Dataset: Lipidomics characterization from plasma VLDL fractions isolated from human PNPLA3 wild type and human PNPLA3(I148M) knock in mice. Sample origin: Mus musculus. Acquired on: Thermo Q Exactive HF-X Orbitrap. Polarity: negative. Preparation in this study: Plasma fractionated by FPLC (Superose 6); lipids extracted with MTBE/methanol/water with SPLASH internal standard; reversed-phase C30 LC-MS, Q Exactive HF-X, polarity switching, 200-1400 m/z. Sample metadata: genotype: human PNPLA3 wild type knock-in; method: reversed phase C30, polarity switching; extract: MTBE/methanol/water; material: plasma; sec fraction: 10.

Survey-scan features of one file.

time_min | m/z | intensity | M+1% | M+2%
18.68 | 536.8643 | 9.2e4 | - | -
18.68 | 374.9074 | 8.3e4 | - | -
18.68 | 246.9777 | 7.2e4 | - | -
18.68 | 236.1057 | 5.6e4 | - | -
18.69 | 245.9891 | 9.6e4 | - | -
18.69 | 230.0976 | 8.9e4 | - | -
18.71 | 229.1081 | 6.6e4 | - | -
18.72 | 427.1565 | 8.5e4 | - | -
18.72 | 798.6078 | 8.2e4 | - | -
18.72 | 371.1689 | 6.5e4 | - | -
18.73 | 540.5090 | 9.7e4 | - | -
18.73 | 719.5872 | 8.8e4 | - | -
18.73 | 208.0494 | 6.2e4 | - | -
18.75 | 428.1017 | 7.8e4 | - | -
18.75 | 238.0079 | 7.6e4 | - | -
18.75 | 414.1249 | 7.6e4 | - | -
18.76 | 208.0726 | 8.6e4 | - | -
18.76 | 262.9894 | 8.0e4 | - | -
18.76 | 581.5531 | 7.9e4 | - | -
18.78 | 292.0906 | 8.6e4 | - | -
18.79 | 232.9320 | 7.0e4 | - | -
18.79 | 294.0978 | 6.7e4 | - | -
18.81 | 238.9318 | 1.1e5 | - | -
18.81 | 455.4112 | 1.0e5 | - | -
18.81 | 264.9344 | 9.4e4 | - | -
18.81 | 235.9192 | 7.1e4 | - | -
18.82 | 224.9429 | 1.5e5 | - | -
18.82 | 568.5402 | 9.6e4 | - | -
18.82 | 250.1601 | 9.1e4 | - | -
18.82 | 624.8609 | 8.2e4 | - | -
18.82 | 399.9601 | 7.5e4 | - | -
18.82 | 247.7952 | 7.3e4 | - | -
18.84 | 920.9528 | 1.0e5 | - | -
18.84 | 521.9148 | 9.4e4 | - | -
18.84 | 421.9428 | 6.7e4 | - | -
18.84 | 241.0946 | 6.6e4 | - | -
18.85 | 249.2138 | 1.0e5 | - | -
18.85 | 596.5717 | 5.8e4 | - | -
18.87 | 248.7298 | 1.5e5 | - | -
18.87 | 554.8740 | 1.1e5 | - | -
18.87 | 331.1130 | 8.4e4 | - | -
18.87 | 472.9363 | 7.6e4 | - | -
18.87 | 743.5950 | 6.2e4 | - | -
18.87 | 556.8717 | 5.1e4 | - | -
18.88 | 695.6560 | 5.9e4 | - | -
18.90 | 656.8860 | 1.2e5 | - | -
18.90 | 453.1364 | 5.5e4 | - | -
18.91 | 317.9658 | 9.7e4 | - | -
18.93 | 758.9434 | 7.7e4 | - | -
18.94 | 482.9577 | 9.5e4 | - | -
18.94 | 500.9068 | 7.2e4 | - | -
18.95 | 378.9188 | 2.0e5 | - | -
18.97 | 228.9054 | 2.3e5 | - | -
18.97 | 239.9029 | 7.3e4 | - | -
18.98 | 510.4976 | 1.4e5 | - | -
18.98 | 285.9677 | 8.7e4 | - | -
18.98 | 457.1672 | 6.9e4 | - | -
18.98 | 208.0725 | 6.8e4 | - | -
19.00 | 224.9405 | 1.5e5 | - | -
19.00 | 232.9320 | 1.1e5 | - | -
19.00 | 386.1300 | 9.2e4 | - | -
19.00 | 245.9890 | 9.0e4 | - | -
19.00 | 375.1642 | 7.4e4 | - | -
19.00 | 538.5298 | 6.8e4 | - | -
19.00 | 219.0984 | 6.4e4 | - | -
19.01 | 495.4791 | 2.4e5 | - | -
19.01 | 553.5222 | 1.1e5 | - | -
19.01 | 731.6228 | 9.4e4 | - | -
19.01 | 231.0484 | 8.0e4 | - | -
19.01 | 341.1583 | 5.7e4 | - | -
19.01 | 510.8834 | 5.4e4 | - | -
19.03 | 539.5053 | 2.3e5 | - | -
19.03 | 207.9309 | 8.6e4 | - | -
19.03 | 642.8070 | 7.2e4 | - | -
19.04 | 250.1604 | 8.7e4 | - | -
19.04 | 244.1066 | 7.7e4 | - | -
19.04 | 292.0903 | 6.3e4 | - | -
19.04 | 346.9975 | 5.2e4 | - | -
19.06 | 536.8641 | 8.4e4 | - | -
19.06 | 414.1248 | 8.1e4 | - | -
19.06 | 209.9264 | 6.3e4 | - | -
19.06 | 221.1542 | 6.2e4 | - | -
19.06 | 204.9701 | 5.3e4 | - | -
19.07 | 550.9451 | 8.1e4 | - | -
19.09 | 225.8970 | 7.7e4 | - | -
19.09 | 482.4664 | 7.5e4 | - | -
19.09 | 624.8609 | 6.4e4 | - | -
19.09 | 212.9876 | 5.9e4 | - | -
19.10 | 356.9014 | 6.7e4 | - | -
19.10 | 229.1084 | 5.5e4 | - | -
19.12 | 498.7860 | 1.5e5 | - | -
19.12 | 390.8712 | 1.0e5 | - | -
19.12 | 300.0818 | 8.5e4 | - | -
19.12 | 213.0991 | 6.9e4 | - | -
19.14 | 317.9655 | 8.7e4 | - | -
19.14 | 484.9551 | 8.2e4 | - | -
19.14 | 236.1057 | 7.8e4 | - | -
19.14 | 203.0206 | 7.4e4 | - | -
19.14 | 428.1017 | 5.6e4 | - | -
19.14 | 246.9776 | 5.4e4 | - | -
19.16 | 525.4708 | 1.1e5 | - | -
19.16 | 315.0820 | 8.8e4 | - | -
19.16 | 439.8890 | 8.4e4 | - | -
19.16 | 228.9054 | 7.8e4 | - | -
19.16 | 384.0839 | 7.1e4 | - | -
19.16 | 383.1190 | 6.3e4 | - | -
19.16 | 485.1623 | 5.2e4 | - | -
19.17 | 538.5297 | 6.6e4 | - | -
19.19 | 654.8261 | 9.4e4 | - | -
19.19 | 245.9891 | 8.2e4 | - | -
19.19 | 500.9064 | 6.0e4 | - | -
19.19 | 570.5177 | 5.2e4 | - | -
19.20 | 250.9644 | 8.0e4 | - | -
19.20 | 582.9085 | 5.0e4 | - | -
19.22 | 642.8081 | 8.7e4 | - | -
19.22 | 652.8285 | 7.1e4 | - | -
19.22 | 607.6051 | 6.9e4 | - | -
19.22 | 455.4115 | 6.5e4 | - | -
19.22 | 208.0726 | 6.0e4 | - | -
19.22 | 286.1159 | 5.4e4 | - | -
19.23 | 550.8809 | 1.0e5 | - | -
19.25 | 212.9878 | 5.8e4 | - | -
19.26 | 535.9352 | 6.2e4 | - | -
19.28 | 609.5858 | 7.2e4 | - | -
19.28 | 221.1545 | 6.5e4 | - | -
19.29 | 736.5856 | 9.8e4 | - | -
19.29 | 285.9092 | 8.8e4 | - | -
19.29 | 249.2141 | 8.7e4 | - | -
19.29 | 467.9483 | 7.3e4 | - | -
19.29 | 253.0892 | 7.2e4 | - | -
19.31 | 793.6302 | 6.6e4 | - | -
19.31 | 276.1040 | 6.1e4 | - | -
19.31 | 471.9432 | 5.0e4 | - | -
19.32 | 514.8940 | 1.3e5 | - | -
19.32 | 243.0604 | 1.0e5 | - | -
19.32 | 550.9448 | 8.3e4 | - | -
19.32 | 442.8946 | 7.4e4 | - | -
19.32 | 239.1293 | 5.2e4 | - | -
19.33 | 414.1251 | 9.5e4 | - | -
19.35 | 536.8643 | 8.0e4 | - | -
19.35 | 314.1089 | 7.7e4 | - | -
19.36 | 248.8300 | 1.0e5 | - | -
19.36 | 525.4906 | 8.5e4 | - | -
19.36 | 468.4508 | 7.9e4 | - | -
19.36 | 428.1015 | 6.7e4 | - | -
19.36 | 471.4048 | 6.4e4 | - | -
19.38 | 317.9656 | 9.6e4 | - | -
19.38 | 292.0906 | 9.5e4 | - | -
19.38 | 372.1271 | 9.0e4 | - | -
19.38 | 457.3889 | 8.5e4 | - | -
19.39 | 249.0233 | 1.3e5 | - | -
19.39 | 723.6874 | 8.8e4 | - | -
19.39 | 552.5452 | 7.5e4 | - | -
19.41 | 224.9444 | 1.4e5 | - | -
19.41 | 553.5222 | 1.1e5 | - | -
19.41 | 840.9464 | 8.5e4 | - | -
19.41 | 244.1067 | 7.9e4 | - | -
19.41 | 582.8818 | 6.9e4 | - | -
19.42 | 482.9578 | 9.7e4 | - | -
19.42 | 300.9760 | 8.9e4 | - | -
19.42 | 758.9433 | 6.6e4 | - | -
19.44 | 337.9065 | 9.0e4 | - | -
19.44 | 552.9430 | 8.8e4 | - | -
19.44 | 342.0533 | 7.5e4 | - | -
19.45 | 756.9458 | 1.2e5 | - | -
19.45 | 696.6581 | 6.8e4 | - | -
19.45 | 458.8952 | 6.7e4 | - | -
19.45 | 624.6032 | 6.0e4 | - | -
19.47 | 245.9891 | 9.3e4 | - | -
19.47 | 920.9532 | 6.2e4 | - | -
19.47 | 586.8379 | 5.5e4 | - | -
19.48 | 362.9414 | 1.0e5 | - | -
19.48 | 208.0726 | 8.4e4 | - | -
19.48 | 264.0955 | 5.0e4 | - | -
19.50 | 553.5018 | 8.2e4 | - | -
19.50 | 514.4546 | 7.7e4 | - | -
19.50 | 371.1689 | 7.1e4 | - | -
19.50 | 400.1093 | 6.5e4 | - | -
19.50 | 534.9313 | 6.1e4 | - | -
19.51 | 524.5136 | 1.0e5 | - | -
19.51 | 521.9146 | 6.8e4 | - | -
19.53 | 656.8230 | 1.0e5 | - | -
19.53 | 540.5091 | 8.0e4 | - | -
19.53 | 535.9355 | 7.4e4 | - | -
19.53 | 550.9449 | 6.1e4 | - | -
19.53 | 204.9403 | 5.3e4 | - | -
19.55 | 621.6200 | 8.2e4 | - | -
19.55 | 262.1238 | 8.0e4 | - | -
19.55 | 345.9831 | 5.8e4 | - | -
19.57 | 236.1057 | 8.0e4 | - | -
19.57 | 294.1793 | 7.9e4 | - | -
19.57 | 457.1675 | 5.0e4 | - | -
19.58 | 250.1602 | 9.6e4 | - | -
19.58 | 543.0275 | 7.4e4 | - | -
19.58 | 238.0079 | 6.1e4 | - | -
19.60 | 249.1187 | 9.0e4 | - | -
19.60 | 257.1257 | 7.6e4 | - | -
19.60 | 508.8941 | 6.1e4 | - | -
19.60 | 580.5768 | 5.3e4 | - | -
19.61 | 497.4399 | 7.0e4 | - | -
